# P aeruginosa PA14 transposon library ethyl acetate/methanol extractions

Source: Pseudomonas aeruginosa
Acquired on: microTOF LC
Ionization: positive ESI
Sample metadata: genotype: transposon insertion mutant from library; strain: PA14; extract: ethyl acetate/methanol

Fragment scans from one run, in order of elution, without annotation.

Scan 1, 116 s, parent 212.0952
peaks = [(197.070,100.0),(198.077,32.3),(179.061,24.3),(168.066,20.0),(196.060,15.3),(199.082,13.2),(183.091,11.2),(181.074,7.1),(180.067,6.0),(152.054,5.8),(138.123,5.6),(72.960,5.4),(178.050,5.4),(169.074,4.3),(170.062,4.3),(184.097,4.1)]

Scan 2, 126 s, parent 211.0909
peaks = [(197.070,100.0),(168.070,76.0),(211.089,58.4),(179.063,34.6),(196.064,32.2),(198.081,22.8),(183.090,19.8),(184.097,13.6),(169.072,10.9),(193.077,10.6),(182.070,9.4),(167.066,8.9),(170.079,8.9),(137.069,8.4),(180.072,8.2),(112.087,7.2),(152.050,6.9),(159.050,6.9),(192.069,6.9),(153.047,6.4),(181.074,6.4),(144.063,6.2),(130.057,5.9),(177.057,5.9),(154.069,5.4)]

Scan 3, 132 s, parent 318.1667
peaks = [(300.173,100.0),(244.165,41.4),(153.105,36.7),(70.063,30.6),(301.174,30.3),(181.100,28.3),(217.138,24.6),(227.122,23.9),(147.115,21.9),(228.109,21.9),(125.070,17.5),(282.151,16.8),(156.082,16.2),(173.127,16.2),(88.036,13.8),(218.130,13.8),(154.101,11.8),(184.080,11.8),(286.148,11.8),(231.157,11.5),(266.111,11.5),(68.048,11.1),(85.048,11.1),(132.082,11.1),(159.114,11.1),(84.080,10.8),(195.093,10.8),(135.092,10.4),(122.086,10.1),(150.065,10.1),(166.055,10.1),(198.132,10.1),(283.140,10.1),(84.040,9.8),(182.062,9.8),(237.114,9.8)]

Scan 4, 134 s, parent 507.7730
peaks = [(217.118,100.0),(363.176,61.8),(314.170,50.3),(266.127,43.7),(474.211,38.3),(110.073,35.8),(237.123,34.6),(295.145,27.7),(475.212,25.9),(180.108,25.3),(347.155,24.7),(491.238,24.7),(315.176,24.4),(476.273,23.2),(208.113,21.4),(345.166,20.8),(346.155,19.9),(159.088,19.3),(328.159,15.4),(235.120,14.8),(184.158,14.5),(195.116,14.2),(318.157,13.9),(327.159,13.5),(213.125,13.3),(286.147,13.3),(336.140,13.0),(201.104,12.6),(197.125,12.3),(473.231,12.3),(174.109,12.0),(284.134,12.0),(272.134,11.7),(364.184,11.7),(368.715,11.7),(155.093,11.4)]

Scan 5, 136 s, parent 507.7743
peaks = [(314.170,100.0),(217.118,90.0),(266.124,57.7),(474.207,53.7),(235.124,37.7),(363.184,36.9),(191.084,35.1),(337.192,33.4),(110.071,31.4),(249.092,30.0),(155.093,28.9),(246.121,28.3),(208.104,28.0),(345.170,26.9),(295.147,26.6),(476.258,26.3),(237.112,26.0),(294.116,24.3),(328.148,24.0),(346.158,23.4),(296.155,21.7),(70.067,20.6),(300.146,19.7),(315.173,18.0),(364.180,15.7),(362.192,15.1),(327.154,14.0),(302.164,13.4),(286.136,12.3),(303.159,12.3),(287.162,11.7),(351.181,11.1),(228.046,10.9),(347.157,10.9),(447.227,10.9),(223.122,10.6)]

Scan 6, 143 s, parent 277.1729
peaks = [(183.148,100.0),(211.143,71.8),(70.064,30.5),(84.044,29.3),(115.087,23.2),(194.142,18.5),(244.122,17.3),(225.120,14.7),(86.097,14.4),(98.063,14.1),(169.141,13.5),(264.212,13.2),(130.052,12.3),(142.122,11.7),(71.068,10.9),(153.070,10.9),(147.077,10.6),(133.099,10.3),(170.137,10.3),(145.063,10.0),(227.101,9.7),(146.055,9.4),(87.099,8.8),(165.140,8.8),(204.107,8.8),(136.064,8.5),(151.122,8.5),(168.065,8.5),(198.123,8.5),(166.114,8.2),(132.059,7.9),(197.128,7.9),(228.172,7.9),(181.143,7.6),(131.062,7.0),(255.743,6.7)]

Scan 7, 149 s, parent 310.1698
peaks = [(244.163,100.0),(217.131,53.3),(147.114,37.7),(120.081,29.9),(130.084,28.2),(104.056,27.5),(245.160,22.5),(70.064,21.8),(129.102,20.6),(84.080,15.2),(304.148,8.8),(226.159,8.1),(227.152,7.8),(123.052,7.6),(101.107,7.3),(203.116,6.9),(300.174,6.6),(201.122,6.4),(208.143,6.4),(115.090,5.9),(125.069,5.9),(221.112,5.9),(186.092,5.7),(246.139,5.5),(118.076,5.2),(301.188,5.2),(213.120,5.0),(272.176,4.7),(138.071,4.5),(215.116,4.5),(209.121,4.0)]

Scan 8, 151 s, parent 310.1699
peaks = [(244.167,100.0),(217.135,68.8),(120.083,59.4),(147.111,56.6),(104.052,33.3),(300.172,25.8),(245.167,21.2),(130.092,18.1),(84.080,16.0),(226.160,15.8),(70.064,13.2),(158.095,11.4),(227.137,10.9),(123.123,9.6),(199.106,9.6),(301.177,8.5),(124.044,7.5),(94.075,6.7),(106.043,6.2),(304.182,5.9),(206.060,5.7),(71.068,5.4),(121.080,5.2),(148.111,5.2),(302.173,5.2),(118.063,4.9)]

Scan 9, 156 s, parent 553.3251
peaks = [(229.151,100.0),(309.145,33.1),(212.101,32.6),(230.111,23.8),(343.195,22.0),(267.134,21.8),(325.183,21.1),(245.116,19.9),(70.061,16.2),(167.083,16.0),(183.147,15.3),(150.057,13.2),(310.135,13.0),(307.173,12.5),(440.247,11.6),(244.125,8.6),(342.221,8.6),(86.095,8.3),(280.162,8.3),(263.144,8.1),(326.192,8.1),(344.204,8.1),(285.098,7.9),(410.159,7.9),(314.167,7.6),(441.244,7.4),(203.089,7.2),(308.164,7.2),(153.078,6.9),(195.084,6.9),(231.108,6.9),(377.208,6.7),(211.144,6.5),(268.137,6.5),(87.052,6.2),(116.069,6.2)]

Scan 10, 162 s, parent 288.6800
peaks = [(110.070,100.0),(178.134,91.0),(223.156,76.8),(116.071,53.1),(155.093,15.6),(70.063,13.5),(84.080,13.5),(111.074,13.5),(95.060,11.1),(192.105,9.7),(252.148,9.0),(179.129,8.7),(117.081,8.3),(168.106,8.0),(131.062,6.9),(160.081,6.6),(212.097,6.6)]

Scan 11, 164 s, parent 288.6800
peaks = [(223.154,100.0),(110.072,75.2),(178.129,52.9),(116.069,24.4),(234.119,11.9),(224.155,11.5),(251.147,10.6),(252.150,9.3),(156.106,8.5),(206.132,8.5),(149.114,7.6),(123.052,7.2),(208.139,6.6),(211.142,6.4),(70.064,5.3),(82.047,5.3),(191.143,5.3),(160.073,5.1),(166.063,4.9),(194.124,4.9),(179.131,4.3),(193.131,4.0),(110.132,3.8),(235.139,3.8)]

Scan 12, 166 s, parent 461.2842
peaks = [(263.138,100.0),(360.189,92.3),(264.139,35.0),(169.131,30.4),(197.129,23.0),(361.192,21.0),(213.132,11.3),(126.057,10.7),(217.127,10.2),(121.102,10.0),(142.145,9.5),(364.206,9.5),(296.110,8.4),(362.258,8.4),(265.151,8.2),(98.054,7.7),(151.121,7.4),(115.083,7.2),(235.108,7.2),(329.096,7.2),(382.140,6.6),(153.141,6.4),(279.108,6.4),(195.111,6.1),(348.178,6.1),(179.141,5.9),(215.116,5.9),(298.087,5.9),(261.154,5.4),(266.143,5.4),(346.230,5.4),(233.138,5.1),(246.102,4.9),(291.162,4.9),(389.137,4.9)]

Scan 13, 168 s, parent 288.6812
peaks = [(110.071,100.0),(223.154,68.6),(178.133,32.9),(116.069,21.9),(251.150,19.4),(179.137,9.6),(224.159,9.5),(70.062,9.0),(234.124,7.5),(207.132,6.9),(95.060,6.4),(183.147,6.1),(189.104,5.0),(252.152,4.9),(206.129,4.6),(273.186,4.1),(164.081,3.8),(124.087,3.7),(82.053,3.5),(225.168,3.4),(111.067,3.3),(121.045,3.3),(86.090,3.2),(155.088,3.2),(138.076,3.1),(286.207,3.0),(117.067,2.7),(156.105,2.7),(212.218,2.7),(161.074,2.6),(190.130,2.6),(176.049,2.5),(93.046,2.2),(166.063,2.2),(236.145,2.2),(201.104,2.1)]

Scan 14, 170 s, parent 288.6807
peaks = [(110.070,100.0),(223.155,56.5),(178.133,45.6),(116.071,18.4),(251.150,16.0),(95.062,8.5),(86.093,8.0),(111.073,7.7),(83.060,7.1),(149.106,4.6),(181.100,4.3),(167.091,4.1),(224.069,4.1),(252.147,4.0),(236.086,3.9),(70.066,3.8),(192.166,3.8),(138.070,3.7),(164.081,3.7),(194.115,3.7),(107.063,3.4),(189.095,3.4),(232.126,3.4),(134.100,3.3),(208.152,3.3),(207.123,3.2),(220.150,3.2),(162.070,3.1),(225.168,3.1),(117.067,3.0),(155.104,3.0),(179.132,3.0),(188.123,3.0),(221.149,3.0),(137.069,2.8),(156.073,2.8)]

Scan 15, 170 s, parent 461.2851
peaks = [(263.139,100.0),(360.191,37.4),(169.131,17.9),(361.190,13.9),(346.123,11.1),(110.065,10.8),(195.118,10.2),(273.123,9.9),(264.160,9.6),(251.138,8.6),(129.099,8.3),(170.129,8.0),(70.064,7.7),(239.112,7.4),(305.160,7.1),(337.216,7.1),(401.160,7.1),(244.155,6.5),(364.218,6.5),(100.039,6.2),(294.182,6.2),(197.128,5.9),(321.131,5.9)]

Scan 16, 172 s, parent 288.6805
peaks = [(110.072,100.0),(223.153,71.9),(178.132,51.5),(179.134,35.6),(251.150,31.0),(116.071,17.9),(111.070,9.3),(84.051,8.9),(172.088,8.4),(206.135,8.0),(191.081,6.8),(267.902,6.8),(70.063,6.3),(159.050,6.3),(188.088,6.3),(224.155,6.3),(83.055,6.1),(215.103,6.1),(86.100,5.9),(190.139,5.5),(164.122,5.3),(201.122,5.3),(170.104,5.1),(231.088,5.1),(174.126,4.9),(252.148,4.9),(176.116,4.6),(225.168,4.6),(194.124,4.2),(138.064,4.0),(211.077,4.0),(179.007,2.7)]

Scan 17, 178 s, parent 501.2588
peaks = [(230.115,100.0),(233.129,58.9),(155.079,54.7),(217.129,30.8),(337.224,28.4),(213.087,27.5),(261.125,27.5),(70.063,26.6),(136.081,25.4),(183.148,24.8),(245.134,23.3),(204.139,23.0),(231.124,19.9),(365.220,18.7),(268.153,16.0),(301.184,13.9),(229.155,13.6),(211.146,12.7),(290.140,12.4),(318.134,12.4),(346.206,12.4),(130.086,11.8),(214.094,11.5),(86.091,11.2),(115.083,10.9),(362.184,10.6),(133.069,10.3),(223.126,10.3),(269.164,10.3),(302.195,10.3),(240.173,10.0),(330.184,10.0),(157.087,9.7),(184.073,9.7),(246.131,9.7),(234.131,9.4)]

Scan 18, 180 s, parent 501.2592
peaks = [(230.111,100.0),(213.086,42.1),(337.221,40.3),(261.127,28.4),(231.120,27.5),(183.148,24.4),(136.076,20.2),(155.079,19.9),(217.135,17.6),(120.079,17.4),(252.137,16.1),(204.142,15.9),(70.063,14.6),(229.104,12.8),(233.126,11.1),(318.132,11.1),(365.220,10.6),(127.087,10.4),(240.176,9.8),(133.057,9.1),(257.142,9.1),(156.082,8.6),(329.190,8.3),(302.152,8.1),(476.251,8.1),(245.129,8.0),(390.186,7.8),(137.069,7.6),(399.210,7.0),(415.191,7.0),(269.167,6.8),(338.227,6.8),(409.138,6.6),(309.968,6.0),(115.093,5.6),(218.127,5.5)]

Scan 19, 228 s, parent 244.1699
peaks = [(244.169,100.0),(242.157,20.0),(159.068,15.6),(146.055,12.1),(172.071,11.3),(184.071,8.7),(185.084,7.5),(173.079,7.3),(160.047,6.9),(158.061,6.1),(130.071,4.3),(174.058,4.2),(144.082,4.0),(198.087,3.8)]

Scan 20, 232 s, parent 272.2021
peaks = [(272.200,100.0),(270.184,42.0),(159.069,40.1),(184.076,13.4),(186.085,12.9),(185.075,12.1),(172.074,10.8),(198.090,9.5),(156.097,7.5),(241.057,7.5),(173.080,7.1),(160.038,6.7),(115.980,6.5),(170.059,6.2),(203.070,6.2),(202.063,5.8),(240.108,5.6),(168.073,5.4),(255.081,5.4),(222.108,5.0),(174.084,4.5),(229.125,4.5),(188.071,4.3),(264.294,4.3),(179.064,4.1),(252.046,4.1)]

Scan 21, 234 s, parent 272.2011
peaks = [(272.200,100.0),(270.188,37.3),(184.077,31.6),(159.066,29.3),(198.087,21.7),(185.079,15.4),(215.124,9.7),(199.138,9.4),(175.137,8.3),(172.076,7.4),(160.985,6.9),(202.085,6.9),(175.061,6.5),(186.087,6.2),(207.059,6.2),(160.064,5.8),(255.061,4.6)]

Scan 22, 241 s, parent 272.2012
peaks = [(272.201,100.0),(184.072,37.0),(159.068,35.6),(270.187,32.7),(185.088,14.5),(172.078,12.3),(160.072,8.7),(214.088,7.6),(168.084,7.1),(157.094,6.2),(146.062,4.9),(159.943,4.0),(89.055,3.8),(134.063,3.8),(144.043,3.8),(186.083,3.8),(158.054,3.6),(179.089,3.4)]

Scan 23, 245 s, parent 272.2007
peaks = [(272.200,100.0),(270.187,41.6),(184.077,31.8),(159.068,30.0),(172.074,20.5),(186.088,9.0),(173.090,7.2),(175.061,6.5),(185.083,5.7),(243.091,5.1),(146.060,5.0),(168.081,4.4),(158.055,3.6),(202.117,3.5),(183.104,3.1),(211.105,3.1),(161.082,2.9),(190.087,2.9),(227.960,2.9)]

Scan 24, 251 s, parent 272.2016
peaks = [(272.199,100.0),(270.184,49.3),(159.068,47.5),(184.076,36.0),(185.081,23.9),(172.073,23.1),(186.085,9.4),(168.081,9.0),(174.086,7.0),(198.095,7.0),(173.075,6.0),(174.966,5.2),(94.068,4.8),(133.061,4.8),(131.069,4.6),(160.074,3.9),(170.053,3.9),(118.062,3.5),(187.099,3.5),(212.115,3.5),(199.088,3.4),(188.070,3.3),(156.073,3.1),(130.064,3.0),(161.073,3.0),(145.070,2.9),(269.071,2.5),(175.065,2.0),(183.852,1.7)]

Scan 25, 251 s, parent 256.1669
peaks = [(159.065,100.0),(146.062,98.0),(185.083,64.6),(184.072,59.3),(256.165,55.3),(175.064,41.3),(186.061,40.7),(130.064,29.3),(188.088,24.7),(160.073,24.0),(173.067,20.7),(198.077,16.7),(202.153,16.7),(142.069,13.3)]

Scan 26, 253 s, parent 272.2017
peaks = [(272.199,100.0),(159.068,41.4),(270.187,36.4),(184.076,33.2),(172.077,24.1),(186.090,11.8),(185.083,11.7),(198.090,8.3),(160.074,6.2),(130.064,5.8),(175.062,5.7),(146.062,5.4),(199.102,4.1),(147.073,4.0),(183.069,4.0),(189.077,3.4),(209.127,3.1),(158.058,2.9),(168.077,2.9),(173.083,2.9),(188.149,2.8),(201.067,2.8),(191.054,2.7),(148.033,2.3),(176.065,2.2),(251.136,2.2),(214.116,2.1),(188.070,2.0),(199.003,1.9),(155.071,1.9),(158.910,1.1)]

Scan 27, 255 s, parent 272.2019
peaks = [(272.201,100.0),(270.186,56.7),(159.067,50.9),(172.072,29.8),(184.077,26.5),(185.082,10.3),(186.092,9.9),(160.076,9.1),(175.061,7.2),(130.064,6.2),(168.084,5.5),(173.076,4.6),(174.058,4.3),(146.063,4.2),(198.090,4.2),(162.046,3.4),(187.093,3.3),(202.081,2.8),(84.074,2.5),(165.078,2.5),(161.090,2.1),(199.057,2.1),(200.107,2.1),(183.075,2.0),(176.061,1.9),(145.055,1.9),(214.145,1.9),(158.063,1.8),(169.083,1.6),(255.081,1.5)]

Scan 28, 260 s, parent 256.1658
peaks = [(146.058,100.0),(256.165,94.3),(186.058,90.6),(172.077,87.7),(159.065,78.3),(184.077,63.2),(175.062,55.7),(185.083,47.2),(199.092,41.5),(173.084,37.7),(147.065,30.2),(174.066,28.3),(176.065,28.3),(202.080,28.3),(187.101,26.4),(200.078,25.5),(223.087,25.5),(132.044,22.6),(143.073,22.6),(158.062,22.6),(154.057,20.8),(230.168,18.9)]

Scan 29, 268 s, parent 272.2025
peaks = [(272.201,100.0),(159.068,54.7),(270.186,40.1),(184.076,25.8),(172.075,22.5),(185.082,17.6),(160.072,9.1),(186.089,8.3),(173.079,7.6),(168.082,6.2),(198.094,3.8),(175.064,3.0),(130.062,2.5),(158.061,1.9),(169.084,1.7),(200.104,1.5),(187.091,1.2),(162.055,1.2),(214.124,1.2),(199.102,1.0),(188.077,0.9),(144.044,0.9),(212.109,0.9),(242.157,0.7),(146.059,0.7),(174.087,0.6),(171.061,0.6),(183.065,0.6)]

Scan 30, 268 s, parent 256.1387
peaks = [(186.053,100.0),(175.062,45.5),(172.071,19.9),(174.053,19.1),(146.065,18.8),(159.068,17.1),(147.062,15.2),(158.063,11.8),(163.054,9.6),(200.070,8.1),(145.048,7.6),(161.131,7.6),(242.063,7.3),(140.048,6.7),(199.057,6.7),(209.063,6.7),(188.071,5.9),(169.091,5.6),(160.040,5.3),(168.925,5.3)]

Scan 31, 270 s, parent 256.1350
peaks = [(186.054,100.0),(175.065,62.5),(188.072,47.8),(172.071,22.0),(146.058,18.0),(131.069,14.7),(214.074,13.9),(174.050,13.5),(201.076,13.1),(168.081,12.7),(212.072,12.7),(185.076,11.8),(197.057,11.8),(176.066,10.6),(189.077,10.6),(130.069,9.8),(143.074,9.8),(199.068,9.8),(198.096,9.4),(158.062,9.0),(243.051,8.6),(132.042,8.2)]

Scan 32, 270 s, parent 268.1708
peaks = [(184.075,100.0),(185.083,73.9),(159.066,43.3),(172.075,29.9),(186.088,22.6),(168.079,20.6),(198.092,8.6),(200.101,3.7),(199.097,3.5),(183.065,3.3),(210.095,3.2),(145.047,2.9),(173.081,2.9),(156.100,2.2),(225.129,2.1),(182.096,2.0),(144.051,1.8),(160.075,1.8),(224.183,1.8),(120.048,1.8),(213.119,1.7),(167.075,1.6),(211.095,1.6),(222.935,1.5),(131.062,1.5),(169.083,1.5),(268.173,1.5),(143.074,1.3),(202.117,1.3),(159.178,1.2),(187.099,1.1),(130.064,1.1),(170.062,1.1)]

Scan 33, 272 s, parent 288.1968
peaks = [(288.193,100.0),(159.068,62.9),(286.181,42.1),(172.076,23.8),(198.092,23.5),(184.075,19.5),(160.074,14.8),(162.052,14.7),(176.072,13.0),(158.058,12.1),(199.097,10.9),(185.080,9.2),(183.066,8.6),(175.059,8.5),(146.059,6.4),(174.056,6.4),(188.068,5.6),(186.079,5.5),(200.098,5.5),(187.095,5.4),(171.071,4.3),(130.060,4.1),(212.109,4.1),(163.062,4.0),(226.119,3.7),(258.184,3.7),(201.083,3.3),(132.049,3.1),(196.112,3.0),(156.078,2.8),(167.071,2.8),(269.176,2.8),(270.186,2.8),(180.071,2.7),(245.131,2.7),(246.811,2.5)]

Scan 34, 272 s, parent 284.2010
peaks = [(198.091,100.0),(184.074,67.6),(159.071,49.2),(183.067,39.7),(226.125,38.1),(186.052,35.9),(160.070,25.7),(162.051,23.2),(174.055,23.2),(185.084,22.5),(158.058,21.3),(210.087,21.3),(116.048,20.6),(240.130,19.7),(175.056,18.1),(172.074,15.9),(212.111,13.6),(230.265,13.3),(199.095,13.0),(196.082,12.7),(200.068,12.1),(168.081,11.7),(209.016,11.7),(214.115,10.5),(130.064,9.5),(145.055,9.5),(242.147,8.9),(146.063,8.6),(173.084,8.3),(176.074,8.3),(133.047,7.6),(154.065,7.6),(268.179,7.3),(156.073,7.0),(251.115,7.0),(202.094,6.7)]

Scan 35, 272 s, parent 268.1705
peaks = [(184.075,100.0),(159.067,52.9),(185.082,49.2),(172.075,23.3),(168.080,16.0),(198.090,15.2),(186.089,11.0),(173.080,6.0),(212.105,4.7),(158.066,4.6),(160.069,4.4),(183.068,3.7),(130.064,3.2),(156.073,2.9),(199.099,2.7),(170.062,2.6),(144.075,2.2),(182.096,2.1),(219.087,1.9),(169.074,1.8),(128.044,1.5),(146.058,1.5),(115.055,1.4),(187.087,1.3),(196.070,1.3),(200.117,1.2),(178.050,1.1),(210.053,1.1),(145.055,1.0),(243.229,1.0)]

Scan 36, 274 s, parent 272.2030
peaks = [(272.201,100.0),(159.067,51.8),(270.184,41.0),(184.076,23.8),(172.075,20.9),(185.081,16.6),(160.072,7.7),(186.088,6.5),(168.078,4.3),(173.082,3.8),(198.090,3.3),(175.062,3.1),(199.097,1.7),(130.063,1.3),(158.064,1.2),(161.071,1.1),(145.051,1.0),(200.107,1.0),(146.058,0.9),(183.069,0.9),(169.078,0.8),(198.158,0.6),(188.075,0.5)]

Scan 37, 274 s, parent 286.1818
peaks = [(286.178,100.0),(159.067,75.9),(198.090,52.7),(184.075,51.8),(172.076,35.8),(186.085,25.0),(162.055,23.8),(160.072,21.1),(175.061,20.3),(240.137,17.9),(185.082,17.4),(146.060,16.9),(183.065,16.8),(284.196,13.6),(212.104,12.5),(158.061,11.2),(197.081,10.4),(130.066,10.2),(188.071,10.1),(199.094,9.7),(174.050,6.8),(200.081,6.6),(163.053,6.5),(210.087,5.9),(154.065,5.8),(216.097,5.7),(171.064,5.6),(226.120,5.4),(156.076,5.2),(182.096,5.2),(196.075,5.1),(242.147,4.8),(145.055,4.4),(167.074,3.5),(177.019,3.5),(168.110,3.4)]

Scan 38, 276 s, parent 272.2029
peaks = [(272.201,100.0),(159.067,49.6),(270.186,39.6),(172.075,23.7),(184.076,23.0),(185.082,14.2),(186.089,7.3),(160.071,7.1),(173.081,4.4),(168.081,4.0),(198.091,3.6),(158.058,3.4),(175.064,2.8),(199.098,2.0),(146.058,1.8),(145.056,1.2),(200.106,1.2),(161.081,0.9),(169.083,0.8),(214.117,0.8),(130.067,0.7),(188.075,0.7),(187.094,0.7),(118.062,0.5),(170.067,0.5)]

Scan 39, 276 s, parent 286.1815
peaks = [(159.067,100.0),(286.179,89.6),(198.090,66.7),(184.077,46.1),(172.075,25.7),(185.080,24.9),(284.198,23.8),(175.062,22.5),(240.137,21.2),(162.057,19.0),(158.059,15.6),(183.071,14.7),(146.057,12.6),(174.056,9.7),(173.080,9.4),(199.093,8.7),(270.187,8.3),(186.071,7.8),(188.065,7.7),(258.185,7.6),(160.069,7.1),(156.081,6.3),(176.068,6.3),(281.070,4.8),(180.089,4.5),(142.061,4.2),(212.104,4.2),(157.078,4.0),(170.054,3.7),(261.143,3.5),(200.078,3.4),(133.047,3.3),(223.830,3.3),(226.120,3.3),(213.110,3.1),(254.165,3.1)]

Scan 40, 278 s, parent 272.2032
peaks = [(272.202,100.0),(159.068,43.9),(270.186,42.6),(184.076,35.8),(185.082,22.2),(172.076,21.4),(186.089,9.0),(160.070,7.4),(168.082,6.3),(173.081,4.9),(198.092,3.9),(175.064,3.5),(158.060,1.7),(199.098,1.3),(200.107,1.1),(130.065,1.1),(169.083,1.1),(183.066,0.8),(161.078,0.7),(145.055,0.7),(187.094,0.6),(214.128,0.6),(146.060,0.6),(170.061,0.5)]
